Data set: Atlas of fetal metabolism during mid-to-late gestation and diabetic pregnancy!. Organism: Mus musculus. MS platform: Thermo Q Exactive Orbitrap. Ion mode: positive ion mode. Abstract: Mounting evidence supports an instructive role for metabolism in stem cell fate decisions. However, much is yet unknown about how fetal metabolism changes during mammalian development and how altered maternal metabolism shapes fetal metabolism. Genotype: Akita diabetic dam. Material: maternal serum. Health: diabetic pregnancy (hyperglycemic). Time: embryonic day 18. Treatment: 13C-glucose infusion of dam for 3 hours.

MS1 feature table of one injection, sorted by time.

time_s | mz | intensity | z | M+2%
664 | 177.061 | 2.3e4 | - | -
664 | 334.974 | 1.5e4 | - | -
664 | 133.076 | 1.1e4 | - | -
664 | 275.036 | 8.0e3 | - | -
664 | 378.113 | 7.0e3 | - | -
664 | 253.975 | 6.9e3 | - | -
664 | 412.951 | 5.0e3 | - | -
664 | 84.045 | 4.1e3 | - | -
668 | 189.134 | 1.5e5 | 1 | -
668 | 258.979 | 1.4e4 | 1 | -
668 | 356.956 | 7.5e3 | - | -
668 | 264.053 | 7.4e3 | - | -
668 | 240.007 | 6.0e3 | - | -
668 | 212.053 | 5.2e3 | - | -
668 | 151.086 | 4.8e3 | - | -
668 | 217.053 | 4.6e3 | - | -
668 | 122.060 | 4.4e3 | - | -
671 | 161.182 | 3.7e4 | - | -
671 | 375.136 | 3.4e4 | 1 | 16
671 | 196.117 | 1.0e4 | - | -
671 | 161.156 | 8.7e3 | - | -
671 | 115.095 | 4.4e3 | - | -
671 | 163.075 | 4.0e3 | - | -
671 | 371.314 | 3.2e3 | - | -
675 | 183.110 | 1.6e5 | 1 | -
675 | 205.092 | 4.0e4 | - | -
675 | 281.086 | 3.5e4 | - | -
675 | 372.215 | 3.2e4 | - | -
675 | 144.102 | 2.8e4 | - | -
675 | 162.125 | 2.6e4 | - | -
675 | 205.118 | 1.3e4 | - | -
675 | 303.068 | 1.3e4 | - | -
675 | 199.084 | 9.7e3 | - | -
675 | 397.118 | 7.1e3 | - | -
675 | 359.063 | 6.4e3 | - | -
675 | 188.139 | 4.9e3 | - | -
675 | 245.084 | 4.6e3 | - | -
675 | 135.080 | 4.6e3 | - | -
675 | 179.048 | 3.7e3 | - | -
675 | 280.047 | 3.5e3 | - | -
678 | 161.073 | 4.0e4 | - | -
678 | 161.107 | 3.4e4 | 1 | -
678 | 281.077 | 2.2e4 | - | -
678 | 161.103 | 1.9e4 | - | -
678 | 161.117 | 7.1e3 | - | -
678 | 171.172 | 6.7e3 | - | -
678 | 303.059 | 5.6e3 | - | -
678 | 164.136 | 4.8e3 | - | -
682 | 212.178 | 1.4e4 | - | -
682 | 177.102 | 4.4e3 | - | -
682 | 160.075 | 4.1e3 | - | -
682 | 279.092 | 3.5e3 | - | -
682 | 141.066 | 3.4e3 | - | -
685 | 161.136 | 1.3e4 | - | -
685 | 410.030 | 6.9e3 | - | -
685 | 202.143 | 4.0e3 | - | -
689 | 250.037 | 7.0e4 | 1 | 8
689 | 272.019 | 1.7e4 | - | -
689 | 164.920 | 1.4e4 | - | -
689 | 218.987 | 7.3e3 | - | -
689 | 300.891 | 6.3e3 | - | -
689 | 262.896 | 5.2e3 | - | -
689 | 226.097 | 4.0e3 | - | -
689 | 250.993 | 3.6e3 | - | -
689 | 236.899 | 3.6e3 | - | -
692 | 164.930 | 3.2e4 | - | -
692 | 220.925 | 2.3e4 | - | -
692 | 297.960 | 9.6e3 | - | -
692 | 166.014 | 9.2e3 | - | -
692 | 354.035 | 7.5e3 | - | -
692 | 380.893 | 7.3e3 | - | -
692 | 183.965 | 6.7e3 | - | -
692 | 375.937 | 5.6e3 | - | -
692 | 242.906 | 4.5e3 | - | -
692 | 160.108 | 4.3e3 | - | -
692 | 276.920 | 3.9e3 | - | -
692 | 216.122 | 3.6e3 | - | -
692 | 138.055 | 3.5e3 | - | -
696 | 142.948 | 9.8e4 | - | -
696 | 128.953 | 3.4e4 | - | -
696 | 193.094 | 2.5e4 | - | -
696 | 144.927 | 2.0e4 | - | -
696 | 158.922 | 1.4e4 | - | -
696 | 256.058 | 1.2e4 | - | -
696 | 168.945 | 1.0e4 | - | -
696 | 238.091 | 1.0e4 | - | -
696 | 261.120 | 9.3e3 | - | -
696 | 240.924 | 8.9e3 | - | -
696 | 391.959 | 8.4e3 | - | -
696 | 313.982 | 7.9e3 | - | -
696 | 255.988 | 7.7e3 | - | -
696 | 322.909 | 7.4e3 | - | -
696 | 302.916 | 7.2e3 | - | -
696 | 400.886 | 7.1e3 | - | -
696 | 132.113 | 5.9e3 | - | -
696 | 186.911 | 4.6e3 | - | -
696 | 320.926 | 4.0e3 | - | -
696 | 118.100 | 3.7e3 | - | -
699 | 154.049 | 1.9e4 | - | -
699 | 396.915 | 9.6e3 | - | -
